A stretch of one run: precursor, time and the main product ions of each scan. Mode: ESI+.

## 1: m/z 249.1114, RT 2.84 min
{"Mz": [249.1074,231.0818,227.1113,206.0959,205.0480,203.0759,193.1412,161.1032,159.0661,157.0398], "I": [100.0,13.9,8.8,8.5,11.6,13.7,18.6,24.5,11.6,21.1]}

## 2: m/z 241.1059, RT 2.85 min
{"Mz": [241.1096,236.0513,225.1040,224.1564,223.1392,189.0617,179.1060,167.1193,149.0930,125.0846], "I": [100.0,9.9,10.1,6.0,12.3,13.6,11.8,11.0,7.1,8.6]}

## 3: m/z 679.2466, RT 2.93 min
{"Mz": [367.1972,367.1054,366.1357,366.1040,365.1343,365.0067,338.1061,337.1042,265.1435,181.0385], "I": [8.7,9.2,39.1,15.6,100.0,8.5,24.6,58.4,8.4,9.5]}

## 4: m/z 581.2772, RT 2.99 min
{"Mz": [446.0175,338.1221,337.1039,321.1204,317.0641,291.7623,268.1612,267.1538,265.1579,223.0336], "I": [3.1,3.1,14.7,2.8,6.7,2.8,16.4,100.0,2.8,3.3]}

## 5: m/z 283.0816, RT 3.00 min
{"Mz": [254.0201,247.2399,245.2341,229.0723,190.1222,171.0714,149.1376,147.1254,109.0656,105.0330], "I": [52.4,53.3,50.0,46.7,49.2,44.3,48.4,52.4,49.2,100.0]}

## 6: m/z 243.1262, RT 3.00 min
{"Mz": [227.1284,225.1155,209.1131,189.1225,189.0900,171.1434,171.0751,165.1304,125.1013,107.0705], "I": [84.8,57.6,62.7,47.5,58.5,48.3,66.1,94.9,100.0,50.8]}

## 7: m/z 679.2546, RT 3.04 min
{"Mz": [411.1801,366.1902,366.1415,366.1202,365.1343,353.0924,338.1083,338.0428,337.1071,287.2059], "I": [9.5,10.2,24.0,17.9,100.0,9.9,14.4,13.8,67.6,10.1]}

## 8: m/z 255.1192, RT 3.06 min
{"Mz": [255.1165,239.1283,237.2212,219.1404,213.0802,209.0778,200.1762,199.1257,198.1292,195.0549], "I": [100.0,11.7,12.3,14.0,13.7,12.9,14.0,15.1,20.9,18.6]}

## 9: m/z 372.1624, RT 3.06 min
{"Mz": [372.1595,354.1452,326.1466,225.0963,189.0866,161.0979,154.9769,148.0604,130.0519,126.0547], "I": [100.0,43.3,25.8,16.1,19.9,17.3,15.8,60.1,24.3,16.5]}

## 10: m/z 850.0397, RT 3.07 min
{"Mz": [850.0466,809.0108,808.0027,807.9340,807.8843,807.7930,675.9542,604.2065,566.9442,245.0083], "I": [35.6,16.0,100.0,25.7,10.2,11.1,12.5,12.9,10.0,15.5]}

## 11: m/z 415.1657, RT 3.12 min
{"Mz": [263.0781,245.0612,245.0349,229.1028,228.0602,227.0608,211.1213,165.0920,164.0982,147.0760], "I": [57.0,35.5,38.8,100.0,42.5,89.7,30.8,52.3,36.0,33.2]}

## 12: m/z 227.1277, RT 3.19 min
{"Mz": [227.1315,211.0965,209.1512,209.1065,208.1394,191.1024,181.1261,173.0929,135.1197,127.9979], "I": [100.0,44.2,15.9,37.5,20.0,39.9,20.2,17.3,16.4,16.4]}

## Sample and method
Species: Homo sapiens
Mass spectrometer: maXis
Clinical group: deceased
Extract: 80% methanol
Material: skin swab
Treatment: decomposition of donor body outdoors
Method: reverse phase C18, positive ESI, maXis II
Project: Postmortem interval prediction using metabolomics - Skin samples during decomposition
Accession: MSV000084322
